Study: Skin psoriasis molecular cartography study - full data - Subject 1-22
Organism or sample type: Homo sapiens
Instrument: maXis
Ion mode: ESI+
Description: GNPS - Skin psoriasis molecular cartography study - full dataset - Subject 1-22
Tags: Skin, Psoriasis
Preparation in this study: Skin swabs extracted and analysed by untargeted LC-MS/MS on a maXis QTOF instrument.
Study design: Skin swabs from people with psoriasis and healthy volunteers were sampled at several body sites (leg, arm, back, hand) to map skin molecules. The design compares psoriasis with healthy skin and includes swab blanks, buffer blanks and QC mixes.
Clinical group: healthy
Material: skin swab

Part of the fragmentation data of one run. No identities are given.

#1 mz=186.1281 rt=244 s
79.0197|5
80.9973|5
100.0670|4
117.0767|5
127.0917|13
139.9993|6
145.1027|17
146.1051|5
147.0840|3
151.0307|4
163.1144|100
163.8949|2
164.1157|14
164.8010|4
165.1175|4
174.1139|6
181.1243|27
182.1277|5
186.1304|87

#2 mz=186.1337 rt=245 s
77.0071|3
107.0526|5
127.0932|16
144.0403|3
145.1040|28
163.1152|100
164.1183|16
165.1118|3
181.1237|23
182.1283|5

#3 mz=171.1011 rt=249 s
93.0691|12
97.0982|11
99.0444|6
101.0224|11
107.0854|5
111.0414|12
117.0636|6
126.1045|13
150.0185|3
171.0992|100

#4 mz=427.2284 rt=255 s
111.0785|8
167.1160|12
169.1214|9
173.0950|12
183.0883|4
211.0950|10
233.0626|7
239.1268|7
259.1268|8
276.0945|3
277.1773|8
281.1429|8
291.6893|4
301.1066|3
332.1746|8
345.0430|9
375.2201|9
379.2132|5
391.1689|8
392.2842|7
392.9948|9
393.2458|7
394.1283|3
394.1598|3
395.3870|3
405.1182|11
424.1762|6
427.2323|100

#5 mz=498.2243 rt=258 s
146.0938|19
151.1096|12
161.0996|12
169.1248|12
177.1080|10
211.1137|19
235.1633|12
238.1351|13
242.1186|15
253.1470|19
265.1282|14
269.0840|12
277.1258|13
283.0278|10
303.1206|10
327.1520|12
361.1137|10
398.1987|11
408.0596|15
416.2281|14
437.1865|21
457.2000|100
458.2115|26
467.3564|11
475.2041|44
476.2184|35
480.1618|11
481.0629|12

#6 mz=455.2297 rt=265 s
113.0609|7
114.0561|3
157.0944|7
189.1058|10
209.0731|8
211.0881|16
234.0169|5
243.0873|3
246.1443|6
246.2191|5
249.1252|4
249.1497|7
258.0768|6
267.1284|2
289.0860|5
307.2009|9
323.1795|4
344.2284|4
355.1300|5
358.0901|8
394.8951|2
420.2228|6
449.4874|3
453.1200|2
453.2233|11
453.2790|11
455.2312|100

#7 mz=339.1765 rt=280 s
198.1268|15
249.1152|7
285.1797|12
298.0231|6
300.1169|12
322.1848|9
334.0470|4
337.1932|23
337.2347|14
339.1758|100

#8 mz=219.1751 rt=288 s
159.9683|19
161.0908|4
167.1059|29
194.9785|8
202.9951|20
203.1449|39
219.1736|100

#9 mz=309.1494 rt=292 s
107.0468|20
108.0535|6
117.0861|10
133.0474|6
133.0672|6
143.0553|7
153.0891|7
161.0582|6
162.0692|8
172.0865|7
187.0703|11
188.1222|5
201.1226|7
202.0911|11
208.0849|6
224.0841|10
229.0794|7
231.1201|3
235.0713|16
236.0742|6
239.1014|10
242.0838|12
252.0804|10
255.1090|7
267.0992|4
267.1259|7
307.1524|8
309.1452|100

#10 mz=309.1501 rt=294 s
119.0484|14
137.0589|17
158.0784|14
162.0616|24
163.0691|16
175.0722|13
181.0867|13
185.0917|12
189.0869|17
197.0841|14
207.0787|16
219.2064|10
229.0778|18
231.0633|18
235.0764|32
236.0735|14
237.1145|24
249.1312|11
251.1980|16
255.0251|10
255.1015|35
267.0370|17
275.2010|9
277.1189|10
293.1277|12
293.2099|18
307.1589|13
309.1535|100

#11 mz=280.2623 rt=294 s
149.0246|6
205.0830|8
218.0449|10
250.2520|6
260.2336|5
262.2561|7
278.2532|5
280.2603|100

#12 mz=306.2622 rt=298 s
109.0990|15
111.0413|23
145.1218|100
146.1315|23
205.1278|10
249.0734|23
270.1893|7
283.1423|14
289.2341|19
289.2751|8
304.2868|2

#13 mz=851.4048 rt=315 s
121.0671|2
175.9837|2
247.9349|3
263.0076|3
319.9366|2
329.9704|2
340.9269|2
344.9411|2
348.9128|2
348.9695|2
358.9843|2
411.9408|2
436.2803|3
437.1929|100
438.2022|34
439.2011|13
441.0872|2
441.9899|2
451.9487|3
514.2745|2
523.9670|2
543.9681|4
655.9583|2
675.9730|3
765.0994|2
807.9980|27
808.9812|4
809.9959|4

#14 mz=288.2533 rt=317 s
106.0840|33
107.0932|17
141.1273|12
151.1479|3
155.1402|16
171.1056|18
178.1692|14
199.0070|13
218.1556|11
226.2112|6
227.1692|13
227.2046|25
268.2621|11
286.2860|15
288.2572|100

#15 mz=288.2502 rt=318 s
88.0749|10
96.9263|7
106.0890|30
109.0998|19
169.1151|11
189.1113|6
213.1091|6
227.2012|29
239.2540|8
243.0318|9
247.0786|8
253.1684|6
268.2631|7
269.2841|17
277.1848|4
288.2538|100

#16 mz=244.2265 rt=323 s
193.1219|9
200.0327|6
202.1272|10
203.1335|12
203.9906|8
218.0468|8
222.0012|7
226.1536|9
227.0496|9
227.1980|10
244.2239|100

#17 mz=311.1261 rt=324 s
105.0710|17
113.1263|12
135.0895|20
160.1199|12
170.0710|8
180.9565|16
194.1268|24
242.0784|9
253.0331|9
253.1353|15
255.1062|15
266.9203|13
276.6988|3
277.0814|17
309.2036|9
309.3004|14
311.1304|100

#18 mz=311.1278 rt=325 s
119.0483|23
181.1206|22
193.1266|7
193.1626|25
205.1196|27
216.0586|19
229.1877|14
249.1835|15
273.1722|18
277.2257|20
293.1654|5
293.2120|38
294.1666|16
299.0573|20
307.2766|9
309.1698|13
311.1261|100

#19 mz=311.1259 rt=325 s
123.0786|16
140.1495|14
187.1080|9
235.1663|10
237.1430|7
245.0443|7
248.0975|8
265.2026|13
278.1812|20
281.1074|12
281.2119|12
291.0310|8
292.2279|15
309.1417|7
309.2003|6
311.1275|100

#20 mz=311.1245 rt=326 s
105.0690|9
142.9353|12
144.0944|11
163.0704|9
164.0864|11
194.9414|9
242.8508|10
257.0658|9
275.1588|9
275.1920|8
275.2203|11
277.2038|10
293.2870|9
311.1238|100

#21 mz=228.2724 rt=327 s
111.1154|16
163.1457|17
195.1390|15
209.0756|7
228.2694|100

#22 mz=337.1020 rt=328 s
111.0465|86
227.0541|100
261.2205|55
288.1841|45
331.2169|59
335.1871|69
335.2249|97

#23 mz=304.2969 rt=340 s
91.0545|3
92.0534|1
136.1088|1
177.0292|1
212.2360|11
213.2404|2
243.1595|2
248.9413|1
261.1026|1
285.0880|1
295.1399|1
297.2019|1
298.9175|1
302.3015|1
304.2986|100

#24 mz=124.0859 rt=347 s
123.0545|16
123.1185|10
124.0401|20
124.0863|100

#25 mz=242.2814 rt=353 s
84.0445|12
98.1056|17
99.0496|17
120.0904|13
179.1812|15
242.2836|100

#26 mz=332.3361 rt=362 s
94.0761|25
119.0866|100
124.1224|15
212.2380|30
213.2340|19
257.1874|18
272.2237|11
275.8228|8
279.2350|11
282.1017|15
330.3325|23

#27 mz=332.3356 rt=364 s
119.0849|100
136.1112|8
181.0071|12
207.1300|15
212.2342|20
214.2522|9
215.1826|12
227.1859|8
231.1089|11
232.0661|14
244.1413|10
250.9242|9
273.1798|11
295.0901|9
328.8765|8

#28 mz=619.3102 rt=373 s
102.0639|4
197.0025|4
227.9284|5
242.9349|6
245.9394|4
247.9384|11
267.9388|5
270.9188|5
274.9344|4
287.9483|5
288.9254|4
289.9428|5
311.9465|5
316.9412|4
331.9587|9
332.9409|5
349.9782|4
351.9576|6
393.9731|9
395.9631|4
413.9684|4
415.9741|5
475.9922|11
477.9801|6
499.3531|9
540.0063|16
558.0278|6
619.3093|100

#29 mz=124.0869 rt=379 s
81.6500|6
124.0873|100

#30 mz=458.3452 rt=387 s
89.0600|31
121.0637|20
124.0343|29
165.0948|18
177.1126|25
195.1227|46
223.0931|26
243.1268|30
283.1539|20
303.1556|19
313.2335|36
315.1779|100
335.2514|18
356.1765|20
372.1885|21
374.2480|11
377.3276|73
385.1947|32
397.3138|17
441.3317|78
442.3272|58
443.2195|5
443.3239|8
443.3364|12
456.2165|30
456.3269|67

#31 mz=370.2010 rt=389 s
98.1044|9
133.0881|8
138.0884|4
149.0219|50
211.0529|4
212.0824|12
213.0670|5
227.0568|4
227.1252|22
228.1306|6
230.9921|4
233.1209|8
238.0557|23
240.0681|25
245.0897|8
264.0817|6
268.0908|11
269.0996|5
282.2780|4
322.2448|5
324.3316|11
326.3267|5
335.2933|4
336.2955|5
353.2644|4
368.2160|6
368.4254|7
370.2044|100

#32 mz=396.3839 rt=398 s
95.0928|5
123.1205|5
147.1153|4
230.1944|3
256.2603|1
296.2932|4
327.1770|3
331.2100|5
363.2810|4
377.3415|5
378.3396|4
394.1500|4
394.2200|4
394.3078|3
394.3462|3
396.3824|100

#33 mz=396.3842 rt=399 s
124.1219|6
125.0962|7
127.1458|8
197.1264|5
225.1481|4
232.9893|5
257.2661|4
259.0388|6
296.2844|6
298.2495|7
298.2772|3
332.1882|4
355.1750|5
377.2939|5
396.3848|100

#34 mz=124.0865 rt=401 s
123.0785|8
123.9667|7
124.0332|48
124.0856|100

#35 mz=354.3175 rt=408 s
78.0080|5
95.0153|16
99.0677|7
113.0760|7
121.0655|6
131.0900|6
145.1006|5
149.0268|5
149.0942|5
161.0988|6
203.1785|5
231.1474|4
263.2345|3
267.1179|3
285.2650|7
292.1684|5
295.0594|6
311.1485|5
311.2753|4
313.2899|23
314.2966|4
315.1738|7
331.3012|100
332.3129|10
335.2954|4
338.1164|3
349.3079|9
354.3193|85

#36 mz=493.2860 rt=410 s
99.0577|5
101.0705|5
102.0725|5
106.0750|6
115.0745|6
124.0811|5
129.0916|4
145.0874|6
211.0840|5
229.1361|5
229.1944|4
245.1576|6
283.2328|8
313.2312|5
331.2247|8
342.2379|5
351.0530|6
359.0843|4
367.2437|5
393.2914|5
408.0891|4
413.3243|100
414.3252|35
415.3319|5
454.5393|7
457.2162|4
477.3018|5
481.4651|5

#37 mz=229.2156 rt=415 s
89.0570|74
103.0708|100
113.0962|83
148.0819|71
173.1492|89

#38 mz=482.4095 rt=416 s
89.0618|52
133.0843|25
177.1145|18
195.1140|19
207.0352|24
223.0688|29
225.0447|20
227.2362|23
231.0821|30
240.1401|25
271.2744|31
272.2659|20
282.0523|24
282.2039|22
283.1729|71
284.1782|17
309.2167|22
315.2897|28
371.1025|20
373.1208|22
410.9704|23
425.2600|21
425.3264|18
456.1969|24
465.1573|22
465.3817|56
466.3848|45
482.4042|100

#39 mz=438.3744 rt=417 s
106.0351|19
141.1265|6
177.1089|10
203.1764|13
207.1298|9
223.1544|12
239.1617|12
240.1583|14
251.1964|10
267.1285|12
269.9664|10
271.2632|18
285.1762|12
353.2574|9
413.2323|9
416.1247|12
421.3529|100
421.4143|10
422.3559|32
422.9265|8
424.0439|6
438.3758|33

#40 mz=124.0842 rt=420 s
84.0502|1
106.1106|3
107.0577|4
124.0864|100

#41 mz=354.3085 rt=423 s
85.0398|14
95.0878|5
97.0415|9
99.0616|18
234.1390|9
251.2660|8
259.0377|11
267.2189|6
272.1219|7
286.2662|13
308.9299|12
317.1924|3
328.0572|4
330.1697|5
331.3035|100
331.3431|4
332.3070|44
337.1451|9
349.3111|20
350.3195|12

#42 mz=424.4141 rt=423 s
95.0841|10
97.8925|7
123.1204|13
163.1443|10
164.0817|9
175.0607|12
227.1145|7
229.1978|6
234.8753|14
247.1767|11
247.2359|10
251.2421|7
273.2242|6
279.1507|7
293.2068|14
303.0969|4
324.2727|9
324.3275|7
338.3518|5
341.1692|11
389.2680|11
404.2686|6
409.3542|8
422.1399|8
422.2658|10
422.3555|7
424.4152|100

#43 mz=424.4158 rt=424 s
225.0951|8
267.2622|5
285.2735|8
343.7774|8
363.0242|8
378.3919|7
406.2345|9
409.3067|6
424.4124|100

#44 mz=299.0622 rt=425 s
213.0744|10
238.1164|10
239.2401|27
240.2941|5
250.9721|14
256.2595|8
257.2471|37
258.2675|12
263.2747|7
266.1560|8
267.0031|12
268.0041|12
268.9784|13
279.2382|11
281.0459|14
281.1901|8
281.2892|15
283.0350|31
284.0275|8
286.0189|9
297.0974|22
299.0630|100

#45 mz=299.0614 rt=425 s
123.1161|4
191.0042|5
226.0417|9
239.2373|6
241.1205|3
248.9878|9
250.9590|4
258.2487|4
265.0213|4
266.0184|9
267.0032|9
268.0016|5
269.0046|4
270.9974|3
282.0450|3
283.0286|9
284.0226|13
285.0351|2
299.0599|100

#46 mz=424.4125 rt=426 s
115.0744|18
123.1169|14
127.1199|18
135.0250|10
149.0179|15
153.1581|21
163.0771|18
167.0555|13
177.1083|14
191.1726|13
197.2204|15
202.9540|11
280.1996|11
287.1073|5
297.1666|12
307.0612|11
324.3219|11
384.2107|9
387.3403|11
422.4628|8
424.4131|100

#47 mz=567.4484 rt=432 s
117.0931|17
133.0089|14
133.0887|53
157.1108|19
161.1197|19
171.1211|14
177.1126|33
205.1402|13
239.1460|17
240.1240|18
276.1230|13
279.1588|12
279.2578|13
285.2652|14
285.2945|14
289.1451|14
297.1271|16
299.3083|15
329.2971|15
417.2513|15
425.2035|16
437.2322|19
459.2833|14
469.2740|14
508.3689|15
565.3864|13
565.5627|18
567.4401|100

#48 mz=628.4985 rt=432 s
133.0868|17
171.1157|11
173.0971|13
177.1109|24
189.1270|10
221.1395|17
225.1182|8
243.2077|12
248.2116|11
271.1371|8
280.0109|12
283.0539|10
285.2757|8
313.2528|9
319.2215|8
325.1769|8
388.3183|7
415.2433|10
427.2305|9
484.3539|11
485.2564|13
529.2710|9
560.3284|10
611.4679|16
612.5116|8
613.3879|9
626.4399|11
628.4924|100

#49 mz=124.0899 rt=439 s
123.0403|8
123.0860|5
124.0363|21
124.0868|100

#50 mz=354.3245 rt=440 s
93.0381|4
95.0891|4
107.0554|6
113.0790|2
117.0772|4
118.0744|3
123.0394|4
131.0850|4
137.0967|2
145.1026|5
149.0613|4
163.1118|3
175.1432|4
197.0748|4
197.1913|2
225.8566|4
230.1357|3
285.2545|2
313.1228|3
313.2955|11
314.2894|9
315.3035|3
331.3006|100
332.3082|18
333.3037|4
349.2867|2
349.3127|4
350.3160|4

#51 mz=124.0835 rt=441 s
81.0051|100
